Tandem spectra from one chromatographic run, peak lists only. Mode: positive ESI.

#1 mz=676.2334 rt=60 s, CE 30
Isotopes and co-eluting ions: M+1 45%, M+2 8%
# Very strong (50-100%)
616.1761
# Strong (20-50%)
557.1634
# Weak (0-5%)
362.8585 447.3588 109.9156 75.0941

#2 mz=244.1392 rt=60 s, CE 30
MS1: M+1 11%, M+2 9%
# Very strong (50-100%)
161.0659 119.0192 179.0761 142.0350
# Strong (20-50%)
137.0296 160.0453
# Medium (5-20%)
179.0400 101.0093 184.0829
# Weak (0-5%)
161.0294

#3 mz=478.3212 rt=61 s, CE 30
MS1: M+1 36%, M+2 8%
# Very strong (50-100%)
478.3219
# Strong (20-50%)
163.1567 278.9145 326.8809 88.1128
# Medium (5-20%)
207.0338

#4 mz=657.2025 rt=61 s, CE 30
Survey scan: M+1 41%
# Very strong (50-100%)
616.1747
# Strong (20-50%)
557.1655
# Medium (5-20%)
482.0063 551.5403 594.5799 568.0544 238.0360 241.7822 112.9468 249.9878

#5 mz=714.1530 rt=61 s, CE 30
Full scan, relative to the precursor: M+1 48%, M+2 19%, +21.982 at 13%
# Very strong (50-100%)
307.7402 427.2178 574.3969 409.9613 462.8141 192.0483 51.9072

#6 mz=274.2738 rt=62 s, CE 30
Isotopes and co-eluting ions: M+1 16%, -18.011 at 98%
# Very strong (50-100%)
274.2722
# Medium (5-20%)
210.6702 110.2300 56.7198 100.3684 91.5530 128.9839 68.7588 62.6837 66.9987

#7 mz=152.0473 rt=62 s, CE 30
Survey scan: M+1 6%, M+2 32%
# Very strong (50-100%)
152.0473
# Strong (20-50%)
59.0739
# Medium (5-20%)
58.0660
# Weak (0-5%)
124.0761

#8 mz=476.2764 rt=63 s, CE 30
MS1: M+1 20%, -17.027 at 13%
# Very strong (50-100%)
253.1757 152.9755 185.2354 76.9939 152.8273 72.0496

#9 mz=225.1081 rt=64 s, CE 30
# Very strong (50-100%)
142.0349 119.0192
# Strong (20-50%)
161.0656 160.0455 179.0764 137.0297
# Medium (5-20%)
101.0087 124.0242
# Weak (0-5%)
184.0818 165.0513

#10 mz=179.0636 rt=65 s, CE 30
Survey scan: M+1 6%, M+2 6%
# Very strong (50-100%)
179.0633
# Medium (5-20%)
100.8795 101.1086 77.8737

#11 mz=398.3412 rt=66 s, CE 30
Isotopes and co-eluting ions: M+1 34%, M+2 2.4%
# Very strong (50-100%)
398.3412
# Strong (20-50%)
85.0291
# Weak (0-5%)
173.0226 105.0759 79.0537 94.9034 50.9541

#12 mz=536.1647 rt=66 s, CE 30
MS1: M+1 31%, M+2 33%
# Very strong (50-100%)
227.0001 355.1816 64.8992 82.8671 181.8883 66.9347

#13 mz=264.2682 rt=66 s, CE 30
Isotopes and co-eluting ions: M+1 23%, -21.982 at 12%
# Very strong (50-100%)
264.2678
# Medium (5-20%)
259.1029 89.9063 120.0193

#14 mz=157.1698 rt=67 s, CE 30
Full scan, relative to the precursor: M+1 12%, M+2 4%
# Very strong (50-100%)
157.1699
# Medium (5-20%)
112.0750 120.0044 67.0680

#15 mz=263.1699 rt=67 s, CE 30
# Very strong (50-100%)
161.0659 179.0759 119.0192
# Strong (20-50%)
137.0295
# Medium (5-20%)
161.0293 179.0405 101.0087 224.1210

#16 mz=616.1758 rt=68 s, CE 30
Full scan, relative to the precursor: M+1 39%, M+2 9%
# Very strong (50-100%)
616.1768 557.1618
# Medium (5-20%)
551.8079 114.9513 212.0186 307.7664

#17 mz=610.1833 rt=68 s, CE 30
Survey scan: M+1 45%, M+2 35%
# Very strong (50-100%)
355.0691 91.0579 348.3936 403.3936 491.6941 226.1258 73.0473 52.0069 56.9063
# Strong (20-50%)
53.9371

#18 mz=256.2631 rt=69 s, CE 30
# Very strong (50-100%)
256.2630
# Strong (20-50%)
122.0913 84.9874

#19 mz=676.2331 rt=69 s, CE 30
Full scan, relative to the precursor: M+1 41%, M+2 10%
# Very strong (50-100%)
616.1757
# Strong (20-50%)
557.1619
# Weak (0-5%)
403.0250 119.9870 71.9106

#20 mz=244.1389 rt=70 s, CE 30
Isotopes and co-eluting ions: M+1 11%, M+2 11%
# Very strong (50-100%)
119.0191 161.0656 142.0349
# Strong (20-50%)
179.0760 137.0292 101.0087
# Medium (5-20%)
160.0452 124.0243
# Weak (0-5%)
184.0821 179.0393

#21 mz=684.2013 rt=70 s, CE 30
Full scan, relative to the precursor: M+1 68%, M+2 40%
# Very strong (50-100%)
383.8999 283.0025 137.9670 246.8602 286.1054 88.9644 54.0189 80.1081

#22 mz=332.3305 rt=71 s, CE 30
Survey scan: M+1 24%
# Very strong (50-100%)
91.5523 332.3291 119.0860
# Strong (20-50%)
194.7624 96.8742 143.6661 92.2407 68.2375 52.3230 89.5943

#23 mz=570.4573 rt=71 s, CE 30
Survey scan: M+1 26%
# Very strong (50-100%)
220.2031 104.8927 318.8255 274.7596 103.8724

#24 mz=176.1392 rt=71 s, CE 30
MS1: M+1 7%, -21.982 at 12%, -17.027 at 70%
# Very strong (50-100%)
118.0865
# Strong (20-50%)
91.5520 176.1422 117.6118 102.1361 113.7004 53.3581 156.4898 58.5642 64.4212

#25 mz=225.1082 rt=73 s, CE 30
# Very strong (50-100%)
142.0349 119.0193
# Strong (20-50%)
161.0657 160.0456 137.0294 179.0764
# Medium (5-20%)
101.0089 124.0245
# Weak (0-5%)
222.2278 184.0806

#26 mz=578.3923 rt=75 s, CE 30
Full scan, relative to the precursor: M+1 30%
# Very strong (50-100%)
184.0737 104.1075 365.1306 351.9539

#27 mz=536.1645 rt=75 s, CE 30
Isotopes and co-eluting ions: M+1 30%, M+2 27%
# Very strong (50-100%)
299.0628 344.9735
# Strong (20-50%)
458.2027 103.0063

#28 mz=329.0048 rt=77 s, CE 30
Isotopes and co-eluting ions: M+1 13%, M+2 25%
# Very strong (50-100%)
98.9846
# Medium (5-20%)
105.8130 106.9182 115.3644 86.1300 68.6004 68.7643 71.3826 53.3304 64.2435

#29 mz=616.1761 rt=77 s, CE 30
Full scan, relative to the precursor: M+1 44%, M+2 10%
# Very strong (50-100%)
616.1761 557.1634
# Medium (5-20%)
164.0292 291.9535
# Weak (0-5%)
186.9184 77.9324

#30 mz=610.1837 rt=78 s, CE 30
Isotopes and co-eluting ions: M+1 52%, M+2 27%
# Very strong (50-100%)
250.0913 303.3247 408.4211 90.9878 241.8607 161.0315 99.1339 129.0162

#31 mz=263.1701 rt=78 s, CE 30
# Very strong (50-100%)
161.0660 119.0193 179.0764
# Strong (20-50%)
137.0294 101.0089
# Medium (5-20%)
94.9159

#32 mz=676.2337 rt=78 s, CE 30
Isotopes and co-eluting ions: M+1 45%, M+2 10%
# Very strong (50-100%)
616.1769
# Strong (20-50%)
557.1631
# Weak (0-5%)
616.0786 473.4551 235.2366 61.9069 55.8982

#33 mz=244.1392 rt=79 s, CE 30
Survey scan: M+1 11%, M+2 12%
# Very strong (50-100%)
119.0193 161.0659 142.0350
# Strong (20-50%)
179.0762 137.0294 101.0090 160.0459
# Medium (5-20%)
124.0249
# Weak (0-5%)
143.0556 85.0954

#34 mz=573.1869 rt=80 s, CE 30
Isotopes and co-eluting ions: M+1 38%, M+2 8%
# Very strong (50-100%)
59.0613
# Strong (20-50%)
238.9945 262.8055 195.9574

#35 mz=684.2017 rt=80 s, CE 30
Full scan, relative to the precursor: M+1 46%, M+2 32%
# Very strong (50-100%)
359.0271 59.9399 351.6581
# Strong (20-50%)
57.9455

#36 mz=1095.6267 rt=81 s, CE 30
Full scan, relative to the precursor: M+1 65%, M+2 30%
# Very strong (50-100%)
184.0732
# Medium (5-20%)
518.6149 1023.4836 1010.4521 426.6986 371.3979

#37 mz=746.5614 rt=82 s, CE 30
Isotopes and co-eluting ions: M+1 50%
# Very strong (50-100%)
89.0604 455.8954 354.3896
# Strong (20-50%)
171.2020 221.8621

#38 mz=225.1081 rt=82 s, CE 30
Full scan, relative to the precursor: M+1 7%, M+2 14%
# Very strong (50-100%)
142.0350 119.0193
# Strong (20-50%)
160.0454 161.0659 179.0768 101.0090
# Medium (5-20%)
137.0293 124.0248
# Weak (0-5%)
184.0827 82.9989

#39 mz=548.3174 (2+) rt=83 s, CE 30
# Very strong (50-100%)
184.0733
# Strong (20-50%)
104.1074
# Medium (5-20%)
91.5536 139.1117 185.0769 105.1107 179.0489 859.7651 671.6031 162.0217

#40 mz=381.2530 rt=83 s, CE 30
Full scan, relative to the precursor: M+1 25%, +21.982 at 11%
# Very strong (50-100%)
190.1591 190.0856
# Strong (20-50%)
308.2007 265.2715 273.8874
# Medium (5-20%)
280.8137 190.0705 231.0768 347.7137 85.0894

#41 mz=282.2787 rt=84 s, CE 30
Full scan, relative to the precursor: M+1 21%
# Very strong (50-100%)
282.2770
# Medium (5-20%)
56.0503 162.9258 96.9798

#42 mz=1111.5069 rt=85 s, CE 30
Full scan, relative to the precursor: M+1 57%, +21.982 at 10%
# Very strong (50-100%)
616.1754
# Strong (20-50%)
104.1072
# Medium (5-20%)
557.1592 518.3147 1101.4431 258.1871 300.1736 309.1184 501.7002 454.3656

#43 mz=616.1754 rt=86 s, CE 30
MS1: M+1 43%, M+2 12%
# Very strong (50-100%)
616.1771 557.1622
# Medium (5-20%)
498.1458 470.8399 189.7727 351.7771 340.7713 268.1506

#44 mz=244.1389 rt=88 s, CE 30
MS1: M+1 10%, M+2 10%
# Very strong (50-100%)
119.0193 161.0658 142.0350 179.0762
# Strong (20-50%)
137.0298 101.0090
# Medium (5-20%)
160.0458 124.0246 169.0851

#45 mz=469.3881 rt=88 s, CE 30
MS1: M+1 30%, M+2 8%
# Very strong (50-100%)
415.3567 85.0286 291.2334 194.1083 97.1022
# Strong (20-50%)
80.0247 209.1522

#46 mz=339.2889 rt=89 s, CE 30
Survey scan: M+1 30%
# Very strong (50-100%)
81.0704 339.2871 69.0707 95.0863 161.9704 105.0275 97.1016 104.0413 50.9004

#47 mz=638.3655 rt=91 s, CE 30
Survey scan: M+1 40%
# Very strong (50-100%)
341.3061 453.3561 111.0365 196.8654
# Strong (20-50%)
71.0860 229.2568 59.9358

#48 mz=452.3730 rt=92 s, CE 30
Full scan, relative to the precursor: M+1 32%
# Very strong (50-100%)
85.0292 452.3726
# Medium (5-20%)
60.0816 144.1018 69.0706 83.0864 97.1014 81.0706
# Weak (0-5%)
111.1170 391.1234

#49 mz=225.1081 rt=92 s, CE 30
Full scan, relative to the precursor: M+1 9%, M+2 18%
# Very strong (50-100%)
142.0350 119.0192
# Strong (20-50%)
161.0659 179.0763 160.0457 137.0296
# Medium (5-20%)
101.0090 124.0251
# Weak (0-5%)
138.0755 174.9619

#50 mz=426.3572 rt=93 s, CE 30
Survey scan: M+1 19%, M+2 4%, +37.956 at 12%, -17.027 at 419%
# Very strong (50-100%)
85.0292 426.3572
# Medium (5-20%)
216.0961 382.2912 60.0818

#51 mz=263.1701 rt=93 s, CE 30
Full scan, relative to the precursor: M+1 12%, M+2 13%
# Very strong (50-100%)
161.0657 119.0191 179.0764
# Strong (20-50%)
137.0293
# Medium (5-20%)
76.0718

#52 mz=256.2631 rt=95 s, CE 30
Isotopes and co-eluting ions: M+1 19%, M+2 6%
# Very strong (50-100%)
256.2630
# Strong (20-50%)
206.1691 72.8838 240.8903 58.9849

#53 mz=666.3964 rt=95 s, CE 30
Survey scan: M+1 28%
# Very strong (50-100%)
95.0862 481.3893 603.0532 65.9525 473.1094 344.2493 388.7001 192.0823 478.1750 265.3273

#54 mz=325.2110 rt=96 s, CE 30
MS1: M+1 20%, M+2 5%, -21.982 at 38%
# Very strong (50-100%)
325.2078 91.5522 284.2944
# Strong (20-50%)
173.0376 125.7125 52.8009 140.7898 70.6435 57.2063 60.7144

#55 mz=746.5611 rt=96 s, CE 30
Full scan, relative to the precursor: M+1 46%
# Very strong (50-100%)
743.8466 89.0601 605.7038 240.0932 525.7886 222.9190 618.1820 54.0431

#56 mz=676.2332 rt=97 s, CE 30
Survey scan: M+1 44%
# Very strong (50-100%)
616.1765
# Strong (20-50%)
557.1638
# Weak (0-5%)
280.1508 298.2766 421.9522 316.0586 515.7626 650.5883

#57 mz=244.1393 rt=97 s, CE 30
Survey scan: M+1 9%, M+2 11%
# Very strong (50-100%)
119.0192 161.0660 142.0350
# Strong (20-50%)
179.0767 137.0298 101.0091
# Medium (5-20%)
160.0458 124.0245 184.0821
# Weak (0-5%)
143.0564

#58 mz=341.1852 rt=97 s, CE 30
# Very strong (50-100%)
160.9091 323.2952 134.1676 131.0277

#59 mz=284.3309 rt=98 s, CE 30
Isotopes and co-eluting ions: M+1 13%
# Very strong (50-100%)
284.3307
# Medium (5-20%)
217.2776 209.0255 165.0414 121.8551 133.0658 120.0978

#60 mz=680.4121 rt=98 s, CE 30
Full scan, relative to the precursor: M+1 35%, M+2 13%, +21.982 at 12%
# Very strong (50-100%)
91.0548 500.9206 296.0624 441.5374

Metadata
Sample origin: Homo sapiens
Mass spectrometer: Thermo Q Exactive Orbitrap
This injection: method: reversed-phase C18, positive mode; material: whole blood; clinical group: maple syrup urine disease; extract: methanol; sample source: Whole blood; chromatography: Reversed phase; Phenomenex Kinetex C18 (30 x 2.1mm,1.7um)
Title: Untargeted lipidomics characterization of blood samples from patients with maple syrup urine disease (MSUD) in comparison to healthy controls
Repository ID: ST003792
